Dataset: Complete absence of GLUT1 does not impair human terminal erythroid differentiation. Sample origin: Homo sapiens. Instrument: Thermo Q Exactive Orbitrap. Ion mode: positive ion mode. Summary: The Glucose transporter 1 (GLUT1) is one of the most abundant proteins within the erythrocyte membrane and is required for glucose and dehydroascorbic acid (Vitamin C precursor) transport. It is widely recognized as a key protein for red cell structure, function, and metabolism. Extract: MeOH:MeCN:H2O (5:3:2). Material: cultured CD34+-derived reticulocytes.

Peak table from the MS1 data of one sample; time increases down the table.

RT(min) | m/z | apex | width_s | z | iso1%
0.63 | 263.074 | 2.4e5 | 3 | - | -
0.63 | 392.157 | 2.4e5 | 2 | - | -
0.63 | 392.902 | 2.1e5 | 2 | - | -
0.63 | 200.907 | 1.8e5 | 5 | - | -
0.63 | 195.003 | 1.7e5 | 7 | - | -
0.63 | 193.983 | 1.7e5 | 4 | - | -
0.63 | 298.818 | 1.5e5 | 3 | - | -
0.63 | 380.923 | 1.4e5 | 2 | - | -
0.63 | 512.814 | 1.4e5 | 1 | - | -
0.63 | 312.795 | 1.3e5 | 3 | - | -
0.63 | 158.875 | 9.7e4 | 1 | - | -
0.63 | 276.789 | 9.2e4 | 2 | - | -
0.63 | 292.763 | 9.0e4 | 1 | - | -
0.63 | 372.751 | 6.2e4 | 2 | - | -
0.64 | 664.116 | 2.7e5 | 3 | - | -
0.64 | 335.095 | 2.4e5 | 1 | - | -
0.64 | 351.069 | 1.9e5 | 1 | - | -
0.64 | 263.146 | 1.8e5 | 1 | - | -
0.64 | 686.098 | 1.6e5 | 1 | - | -
0.64 | 476.961 | 1.6e5 | 3 | - | -
0.64 | 240.860 | 1.3e5 | 7 | - | -
0.64 | 253.085 | 1.3e5 | 4 | - | -
0.64 | 138.054 | 1.3e5 | 1 | - | -
0.64 | 152.022 | 1.2e5 | 2 | - | -
0.64 | 290.813 | 7.5e4 | 1 | - | -
0.64 | 115.051 | 6.9e4 | 2 | - | -
0.64 | 144.066 | 2.4e5 | 3 | - | -
0.64 | 354.169 | 1.9e5 | 1 | - | -
0.64 | 73.066 | 1.7e5 | 4 | - | -
0.64 | 276.836 | 1.3e5 | 4 | - | -
0.64 | 338.985 | 1.3e5 | 5 | - | -
0.64 | 178.071 | 1.1e5 | 2 | - | -
0.64 | 411.297 | 1.0e5 | 1 | - | -
0.64 | 381.047 | 8.9e4 | 5 | - | -
0.64 | 279.047 | 6.7e4 | 2 | - | -
0.65 | 260.053 | 2.5e5 | 3 | - | -
0.65 | 392.034 | 2.5e5 | 1 | - | -
0.65 | 127.039 | 1.9e5 | 3 | - | -
0.65 | 216.881 | 1.6e5 | 5 | - | -
0.65 | 380.970 | 1.6e5 | 5 | - | -
0.65 | 136.062 | 1.4e5 | 2 | - | -
0.65 | 408.008 | 1.2e5 | 2 | - | -
0.65 | 138.055 | 9.6e4 | 2 | - | -
0.66 | 80.050 | 1.4e5 | 2 | - | -
0.66 | 88.022 | 7.9e4 | 2 | - | -
0.66 | 218.878 | 6.6e4 | 4 | - | -
0.66 | 231.097 | 1.8e5 | 1 | - | -
0.66 | 137.046 | 1.0e5 | 2 | - | -
0.66 | 349.054 | 6.8e4 | 3 | - | -
0.66 | 119.071 | 6.7e4 | 2 | - | -
0.66 | 222.998 | 5.1e4 | 2 | - | -
0.67 | 102.092 | 2.8e5 | 1 | - | -
0.67 | 194.118 | 2.8e5 | 1 | - | -
0.67 | 248.149 | 2.7e5 | 1 | - | -
0.67 | 590.153 | 2.6e5 | 1 | - | -
0.67 | 72.082 | 2.5e5 | 2 | - | -
0.67 | 320.091 | 2.4e5 | 1 | - | -
0.67 | 215.139 | 2.3e5 | 1 | - | -
0.67 | 470.144 | 2.1e5 | 1 | - | -
0.67 | 118.123 | 2.0e5 | 2 | - | -
0.67 | 384.003 | 1.9e5 | 1 | - | -
0.67 | 360.083 | 1.7e5 | 1 | - | -
0.67 | 493.995 | 1.7e5 | 2 | - | -
0.67 | 612.135 | 1.7e5 | 1 | - | -
0.67 | 328.075 | 1.7e5 | 1 | - | -
0.67 | 426.153 | 1.7e5 | 1 | - | -
0.67 | 224.128 | 1.6e5 | 2 | - | -
0.67 | 286.055 | 1.6e5 | 2 | - | -
0.67 | 635.140 | 1.6e5 | 1 | - | -
0.67 | 450.031 | 1.6e5 | 2 | - | -
0.67 | 396.143 | 1.6e5 | 1 | - | -
0.67 | 509.969 | 1.5e5 | 2 | - | -
0.67 | 200.103 | 1.5e5 | 1 | - | -
0.67 | 306.093 | 1.4e5 | 1 | - | -
0.67 | 434.779 | 1.4e5 | 1 | - | -
0.67 | 182.081 | 1.4e5 | 1 | - | -
0.67 | 162.022 | 1.4e5 | 1 | - | -
0.67 | 388.114 | 1.4e5 | 1 | - | -
0.67 | 85.066 | 1.3e5 | 2 | - | -
0.67 | 487.987 | 1.3e5 | 1 | - | -
0.67 | 433.992 | 1.3e5 | 1 | - | -
0.67 | 449.966 | 1.3e5 | 1 | - | -
0.67 | 162.076 | 1.3e5 | 1 | - | -
0.67 | 446.083 | 1.3e5 | 2 | - | -
0.67 | 108.081 | 1.2e5 | 1 | - | -
0.67 | 582.157 | 1.2e5 | 1 | - | -
0.67 | 412.138 | 1.1e5 | 1 | - | -
0.67 | 242.152 | 1.1e5 | 2 | - | -
0.67 | 606.127 | 1.1e5 | 2 | - | -
0.67 | 505.928 | 1.1e5 | 1 | - | -
0.67 | 155.081 | 1.1e5 | 1 | - | -
0.67 | 463.944 | 1.0e5 | 1 | - | -
0.67 | 369.213 | 1.0e5 | 1 | - | -
0.67 | 288.118 | 9.5e4 | 1 | - | -
0.67 | 136.076 | 9.0e4 | 1 | - | -
0.67 | 189.073 | 8.8e4 | 1 | - | -
0.67 | 225.016 | 8.1e4 | 3 | - | -
0.67 | 466.005 | 8.1e4 | 1 | - | -
0.67 | 262.128 | 7.9e4 | 2 | - | -
0.67 | 357.213 | 6.6e4 | 2 | - | -
0.67 | 71.061 | 6.4e4 | 15 | - | -
0.67 | 72.045 | 5.8e4 | 13 | - | -
0.67 | 434.976 | 5.7e4 | 4 | - | -
0.67 | 507.924 | 5.4e4 | 2 | - | -
0.67 | 336.066 | 5.4e4 | 2 | - | -
0.67 | 178.123 | 2.7e5 | 1 | - | -
0.67 | 403.996 | 2.2e5 | 2 | - | -
0.67 | 236.998 | 1.9e5 | 2 | - | -
0.67 | 585.374 | 1.8e5 | 1 | - | -
0.67 | 213.123 | 1.7e5 | 1 | - | -
0.67 | 313.064 | 1.5e5 | 1 | - | -
0.67 | 472.014 | 1.4e5 | 2 | - | -
0.67 | 276.071 | 1.3e5 | 2 | - | -
0.67 | 124.938 | 1.2e5 | 10 | - | -
0.67 | 402.130 | 1.0e5 | 1 | - | -
0.67 | 113.000 | 9.9e4 | 6 | - | -
0.67 | 210.112 | 8.9e4 | 2 | - | -
0.67 | 252.972 | 8.4e4 | 2 | - | -
0.67 | 163.060 | 8.3e4 | 5 | - | -
0.67 | 410.005 | 7.4e4 | 2 | - | -
0.67 | 200.975 | 6.5e4 | 2 | - | -
0.67 | 371.036 | 5.6e4 | 2 | - | -
0.67 | 168.065 | 4.8e4 | 2 | - | -
0.68 | 174.896 | 1.9e5 | 7 | - | -
0.68 | 198.876 | 9.4e4 | 7 | - | -
0.68 | 212.852 | 9.1e4 | 6 | - | -
0.68 | 124.087 | 6.0e4 | 2 | - | -
0.68 | 262.907 | 2.2e5 | 6 | - | -
0.68 | 192.987 | 1.9e5 | 7 | - | -
0.68 | 140.011 | 1.7e5 | 5 | - | -
0.68 | 214.969 | 1.1e5 | 9 | - | -
0.68 | 300.862 | 9.8e4 | 5 | - | -
0.68 | 173.021 | 8.0e4 | 7 | - | -
0.68 | 230.943 | 5.5e4 | 4 | - | -
0.68 | 336.839 | 4.8e4 | 5 | - | -
0.68 | 320.865 | 4.7e4 | 6 | - | -
0.68 | 171.005 | 4.3e4 | 8 | - | -
0.69 | 278.881 | 1.5e5 | 6 | - | -
0.69 | 100.989 | 6.5e4 | 5 | - | -
0.69 | 283.019 | 6.4e4 | 8 | - | -
0.69 | 79.022 | 4.9e4 | 62 | - | -
0.69 | 290.813 | 3.5e4 | 3 | - | -
0.69 | 333.064 | 3.5e4 | 4 | - | -
0.69 | 382.865 | 3.4e4 | 4 | - | -
0.69 | 316.836 | 3.2e4 | 3 | - | -
0.69 | 147.169 | 3.1e4 | 5 | - | -
0.69 | 145.097 | 1.1e5 | 4 | - | -
0.69 | 284.888 | 9.0e4 | 5 | - | -
0.69 | 131.082 | 7.4e4 | 8 | - | -
0.70 | 100.917 | 2.7e4 | 3 | - | -
0.71 | 135.003 | 1.0e5 | 3 | - | -
0.71 | 148.043 | 2.1e4 | 2 | - | -
0.71 | 379.212 | 1.2e5 | 5 | - | -
0.71 | 367.164 | 5.6e4 | 4 | - | -
0.71 | 127.087 | 3.8e4 | 5 | - | -
0.71 | 478.208 | 3.3e4 | 3 | - | -
0.71 | 354.169 | 3.2e4 | 2 | - | -
0.71 | 338.806 | 2.1e4 | 2 | - | -
0.72 | 86.061 | 6.1e4 | 16 | - | -
0.72 | 244.896 | 2.8e4 | 3 | - | -
0.72 | 273.037 | 2.2e4 | 5 | - | -
0.73 | 586.168 | 2.5e4 | 4 | - | -
0.73 | 249.999 | 2.2e4 | 3 | - | -
0.73 | 766.064 | 2.0e4 | 5 | - | -
0.73 | 230.964 | 1.0e5 | 6 | - | -
0.73 | 148.097 | 5.2e4 | 59 | - | -
0.73 | 252.946 | 3.9e4 | 4 | - | -
0.73 | 268.920 | 2.4e4 | 3 | - | -
0.73 | 136.022 | 2.4e4 | 62 | - | -
0.73 | 380.215 | 2.4e4 | 2 | - | -
0.73 | 148.080 | 2.1e4 | 9 | - | -
0.73 | 224.956 | 2.1e4 | 6 | - | -
0.75 | 88.076 | 1.1e5 | 9 | - | -
0.75 | 117.103 | 8.0e4 | 11 | - | -
0.75 | 90.092 | 3.0e4 | 60 | - | -
0.75 | 519.139 | 2.2e4 | 58 | - | -
0.75 | 359.065 | 1.4e4 | 2 | - | -
0.75 | 208.982 | 2.7e5 | 11 | - | -
0.75 | 246.938 | 5.4e4 | 7 | - | -
0.75 | 471.999 | 4.0e4 | 6 | - | -
0.75 | 371.037 | 2.1e4 | 7 | - | -
0.76 | 212.953 | 2.5e4 | 4 | - | -
0.77 | 450.018 | 1.8e5 | 10 | 1 | 13
0.77 | 284.164 | 5.5e4 | 8 | - | -
0.77 | 159.013 | 4.5e4 | 6 | - | -
0.77 | 190.971 | 4.5e4 | 6 | - | -
0.77 | 299.013 | 3.0e4 | 11 | - | -
0.77 | 174.953 | 2.9e4 | 16 | - | -
0.77 | 106.087 | 2.2e4 | 4 | - | -
0.77 | 200.201 | 1.8e4 | 56 | - | -
0.77 | 182.029 | 6.7e4 | 6 | - | -
0.77 | 136.931 | 2.7e4 | 28 | - | -
0.77 | 133.930 | 2.2e4 | 12 | - | -
0.77 | 229.907 | 1.8e4 | 7 | - | -
0.77 | 177.958 | 1.6e4 | 12 | - | -
0.77 | 224.948 | 1.6e4 | 4 | - | -
0.79 | 76.077 | 7.2e4 | 7 | - | -
0.79 | 104.071 | 4.0e4 | 14 | - | -
0.79 | 115.087 | 2.6e4 | 12 | - | -
0.79 | 89.072 | 2.1e4 | 7 | - | -
0.79 | 110.072 | 2.0e4 | 16 | - | -
0.79 | 97.077 | 1.8e4 | 8 | - | -
0.79 | 259.113 | 1.6e4 | 2 | - | -
0.79 | 140.995 | 1.9e5 | 43 | - | -
0.79 | 372.545 | 1.3e5 | 37 | - | -
0.79 | 347.050 | 9.1e4 | 4 | - | -
0.79 | 180.087 | 7.3e4 | 15 | - | -
0.79 | 317.196 | 5.8e4 | 7 | - | -
0.79 | 168.990 | 5.3e4 | 29 | - | -
0.79 | 150.979 | 5.1e4 | 13 | - | -
0.79 | 364.065 | 4.5e4 | 9 | - | -
0.79 | 465.992 | 3.2e4 | 9 | - | -
0.79 | 290.080 | 3.0e4 | 4 | - | -
0.79 | 637.157 | 2.7e4 | 3 | - | -
0.79 | 397.987 | 2.6e4 | 4 | - | -
0.79 | 99.092 | 2.3e4 | 10 | - | -
0.79 | 460.183 | 2.2e4 | 2 | - | -
0.79 | 350.057 | 2.1e4 | 6 | - | -
0.79 | 124.039 | 2.0e4 | 58 | - | -
0.79 | 319.193 | 1.9e4 | 5 | - | -
0.79 | 126.987 | 1.8e4 | 7 | - | -
0.80 | 187.000 | 2.8e5 | 41 | - | -
0.80 | 183.076 | 2.4e5 | 4 | 1 | 10
0.80 | 131.930 | 2.1e5 | 20 | - | -
0.80 | 198.097 | 1.5e5 | 13 | - | -
0.80 | 233.059 | 1.5e5 | 3 | - | -
0.80 | 172.977 | 1.4e5 | 10 | - | -
0.80 | 200.103 | 1.2e5 | 4 | - | -
0.80 | 546.189 | 1.2e5 | 4 | - | -
0.80 | 172.956 | 8.9e4 | 16 | - | -
0.80 | 275.106 | 7.5e4 | 64 | - | -
0.80 | 179.093 | 7.4e4 | 9 | - | -
0.80 | 162.022 | 7.2e4 | 3 | - | -
0.80 | 635.140 | 5.4e4 | 4 | - | -
0.80 | 155.081 | 4.8e4 | 4 | - | -
0.80 | 277.032 | 3.7e4 | 29 | - | -
0.80 | 293.025 | 3.1e4 | 14 | - | -
0.80 | 113.108 | 3.0e4 | 59 | - | -
0.80 | 308.582 | 3.0e4 | 4 | - | -
0.80 | 362.010 | 2.8e4 | 3 | - | -
0.80 | 142.032 | 2.6e4 | 4 | - | -
0.80 | 245.059 | 2.4e4 | 4 | - | -
0.80 | 659.138 | 2.3e4 | 2 | - | -
0.80 | 116.017 | 2.3e4 | 3 | - | -
0.80 | 160.097 | 2.1e4 | 44 | - | -
0.80 | 142.967 | 2.0e4 | 11 | - | -
0.80 | 194.102 | 1.8e4 | 4 | - | -
0.80 | 741.194 | 1.7e4 | 55 | - | -
0.80 | 595.136 | 1.7e4 | 5 | - | -
0.80 | 171.138 | 1.5e4 | 3 | - | -
0.81 | 613.159 | 2.2e5 | 4 | 1 | 23
0.81 | 234.097 | 5.1e4 | 4 | - | -
0.81 | 171.026 | 4.7e4 | 6 | - | -
0.81 | 615.176 | 4.5e4 | 2 | - | -
0.81 | 256.079 | 4.0e4 | 5 | - | -
0.81 | 150.058 | 3.8e4 | 4 | - | -
0.81 | 291.064 | 2.5e4 | 3 | - | -
0.81 | 340.080 | 2.3e4 | 7 | - | -
0.81 | 133.032 | 2.2e4 | 3 | - | -
0.81 | 285.917 | 2.1e4 | 27 | - | -
0.81 | 251.069 | 1.7e4 | 2 | - | -
0.81 | 110.060 | 1.7e4 | 6 | - | -
0.81 | 306.093 | 1.3e5 | 6 | - | -
0.81 | 371.101 | 1.2e5 | 68 | - | -
0.81 | 320.091 | 9.3e4 | 6 | - | -
0.81 | 328.075 | 8.0e4 | 5 | - | -
0.81 | 133.927 | 7.2e4 | 14 | - | -
0.81 | 168.013 | 6.6e4 | 8 | - | -
0.81 | 412.138 | 5.9e4 | 4 | - | -
0.81 | 149.940 | 5.7e4 | 15 | - | -
0.81 | 144.997 | 5.4e4 | 8 | - | -
0.81 | 744.082 | 4.7e4 | 22 | - | -
0.81 | 401.061 | 3.7e4 | 13 | - | -
0.81 | 76.023 | 3.7e4 | 4 | - | -
0.81 | 352.117 | 3.6e4 | 5 | - | -
0.81 | 366.097 | 2.8e4 | 4 | - | -
0.81 | 345.893 | 2.7e4 | 32 | - | -
0.81 | 117.066 | 2.5e4 | 16 | - | -
0.81 | 151.937 | 2.5e4 | 11 | - | -
0.81 | 492.125 | 2.4e4 | 4 | - | -
0.81 | 225.060 | 1.9e4 | 54 | - | -
0.81 | 191.048 | 1.8e4 | 5 | - | -
0.81 | 399.347 | 1.6e4 | 54 | - | -
0.81 | 113.024 | 1.6e4 | 53 | - | -
0.81 | 233.982 | 1.6e4 | 10 | - | -
0.81 | 673.123 | 1.5e4 | 2 | - | -
0.81 | 237.221 | 1.3e4 | 2 | - | -
0.82 | 470.143 | 1.3e5 | 5 | 1 | 19
0.82 | 410.122 | 4.1e4 | 6 | - | -
0.82 | 263.087 | 3.7e4 | 3 | - | -
0.82 | 255.232 | 3.0e4 | 62 | - | -
0.82 | 356.076 | 2.9e4 | 11 | - | -
0.82 | 216.020 | 2.8e4 | 7 | - | -
0.82 | 170.096 | 2.3e4 | 62 | - | -
0.82 | 629.160 | 2.0e4 | 2 | - | -
0.82 | 358.047 | 2.0e4 | 4 | - | -
0.82 | 215.139 | 1.9e4 | 7 | - | -
0.82 | 275.095 | 1.9e4 | 4 | - | -
0.82 | 272.053 | 1.8e4 | 2 | - | -
0.82 | 464.018 | 1.6e4 | 9 | - | -
0.82 | 133.097 | 1.5e4 | 3 | - | -
0.83 | 85.089 | 3.3e4 | 22 | - | -
0.83 | 131.034 | 2.8e4 | 6 | - | -
0.83 | 93.602 | 2.4e4 | 17 | - | -
0.83 | 174.991 | 1.8e4 | 2 | - | -
0.83 | 301.141 | 1.5e4 | 6 | - | -
0.83 | 396.143 | 8.0e4 | 5 | - | -
0.83 | 330.059 | 4.7e4 | 3 | - | -
0.83 | 100.064 | 3.8e4 | 12 | - | -
0.83 | 373.046 | 3.6e4 | 25 | - | -
0.83 | 230.990 | 3.2e4 | 7 | - | -
0.83 | 342.073 | 2.8e4 | 4 | - | -
0.83 | 72.069 | 2.8e4 | 9 | - | -
0.83 | 238.071 | 2.4e4 | 4 | - | -
0.83 | 193.034 | 2.3e4 | 7 | - | -
0.83 | 154.982 | 2.2e4 | 5 | - | -
0.83 | 172.992 | 2.2e4 | 8 | - | -
0.83 | 651.142 | 2.0e4 | 3 | - | -
0.83 | 158.092 | 1.5e4 | 3 | - | -
0.83 | 157.013 | 1.4e4 | 4 | - | -
0.83 | 413.266 | 1.4e4 | 5 | - | -
0.84 | 248.149 | 2.4e4 | 7 | - | -
0.84 | 111.008 | 2.4e4 | 11 | - | -
0.84 | 103.039 | 1.3e4 | 5 | - | -
0.85 | 139.003 | 3.8e4 | 9 | - | -
0.85 | 87.056 | 2.4e4 | 14 | - | -
0.85 | 129.018 | 6.1e4 | 8 | - | -
0.85 | 210.061 | 5.0e4 | 9 | - | -
0.85 | 175.024 | 3.2e4 | 7 | - | -
0.85 | 219.047 | 2.7e4 | 59 | - | -
0.85 | 112.972 | 1.7e4 | 6 | - | -
0.86 | 83.086 | 9.2e4 | 66 | - | -
0.86 | 313.064 | 8.4e4 | 7 | - | -
0.86 | 291.082 | 7.4e4 | 7 | - | -
0.86 | 84.056 | 5.6e4 | 10 | - | -
0.86 | 446.084 | 5.4e4 | 7 | - | -
0.86 | 142.111 | 3.3e4 | 60 | - | -
0.86 | 329.038 | 2.9e4 | 6 | - | -
0.86 | 147.029 | 2.5e4 | 6 | - | -
0.86 | 158.045 | 2.4e4 | 7 | - | -
0.86 | 210.933 | 1.5e4 | 37 | - | -
0.86 | 276.110 | 1.5e4 | 12 | - | -
0.86 | 97.065 | 1.3e4 | 3 | - | -
0.87 | 193.930 | 8.3e4 | 23 | - | -
0.87 | 288.119 | 4.9e4 | 8 | - | -
0.87 | 113.116 | 2.5e4 | 8 | - | -
0.87 | 127.076 | 2.3e4 | 27 | - | -
0.87 | 85.040 | 2.1e4 | 10 | - | -
0.87 | 128.071 | 1.8e4 | 57 | - | -
0.87 | 177.064 | 1.5e4 | 52 | - | -
0.87 | 389.111 | 1.5e4 | 5 | - | -
0.87 | 211.940 | 1.4e4 | 8 | - | -
0.88 | 344.091 | 2.7e5 | 6 | 1 | 13
0.88 | 630.070 | 1.4e5 | 20 | - | -
0.88 | 652.052 | 4.2e4 | 13 | - | -
0.88 | 99.014 | 2.5e4 | 10 | - | -
0.88 | 269.160 | 2.1e4 | 6 | - | -
0.88 | 113.035 | 1.8e4 | 6 | - | -
0.88 | 215.912 | 1.6e4 | 21 | - | -
0.88 | 257.247 | 1.5e4 | 2 | - | -
0.88 | 142.961 | 1.4e4 | 4 | - | -
0.88 | 130.982 | 4.5e4 | 9 | - | -
0.88 | 646.044 | 2.4e4 | 18 | - | -
0.88 | 589.044 | 2.4e4 | 25 | - | -
0.88 | 152.057 | 2.0e4 | 16 | - | -
0.88 | 118.123 | 1.8e4 | 7 | - | -
0.88 | 378.959 | 1.7e4 | 8 | - | -
0.88 | 115.039 | 1.3e4 | 3 | - | -
0.89 | 153.998 | 8.1e4 | 9 | - | -
0.89 | 606.084 | 2.7e4 | 17 | - | -
0.89 | 129.102 | 2.6e4 | 16 | - | -
0.89 | 115.076 | 2.1e4 | 30 | - | -
0.89 | 93.070 | 1.5e4 | 49 | - | -
0.89 | 267.156 | 1.4e4 | 4 | - | -
0.90 | 349.117 | 1.1e5 | 7 | 1 | 13
0.90 | 179.990 | 1.4e4 | 4 | - | -
0.90 | 195.102 | 1.3e4 | 3 | - | -
0.90 | 182.081 | 1.4e5 | 7 | 1 | 12
0.90 | 108.081 | 1.5e4 | 8 | - | -
0.90 | 139.075 | 1.3e4 | 7 | - | -
0.91 | 136.076 | 7.6e4 | 7 | - | -
0.91 | 165.055 | 6.1e4 | 7 | - | -
0.91 | 123.044 | 4.8e4 | 10 | - | -
0.91 | 213.123 | 2.6e4 | 8 | - | -
0.91 | 147.044 | 1.7e4 | 6 | - | -
0.91 | 113.096 | 1.6e4 | 2 | - | -
0.91 | 171.138 | 1.6e4 | 49 | - | -
0.91 | 185.154 | 1.6e4 | 50 | - | -
0.91 | 771.087 | 1.5e4 | 10 | - | -
0.91 | 261.491 | 1.4e4 | 3 | - | -
0.92 | 325.056 | 1.9e4 | 8 | - | -
0.92 | 96.045 | 1.7e4 | 26 | - | -
0.92 | 410.965 | 1.2e4 | 7 | - | -
0.92 | 223.064 | 1.4e5 | 66 | - | -
0.92 | 176.034 | 4.5e4 | 7 | - | -
0.92 | 411.972 | 4.3e4 | 10 | - | -
0.92 | 259.064 | 3.3e4 | 8 | - | -
0.92 | 631.074 | 3.2e4 | 16 | - | -
0.92 | 367.044 | 2.4e4 | 14 | - | -
0.92 | 114.055 | 2.1e4 | 56 | - | -
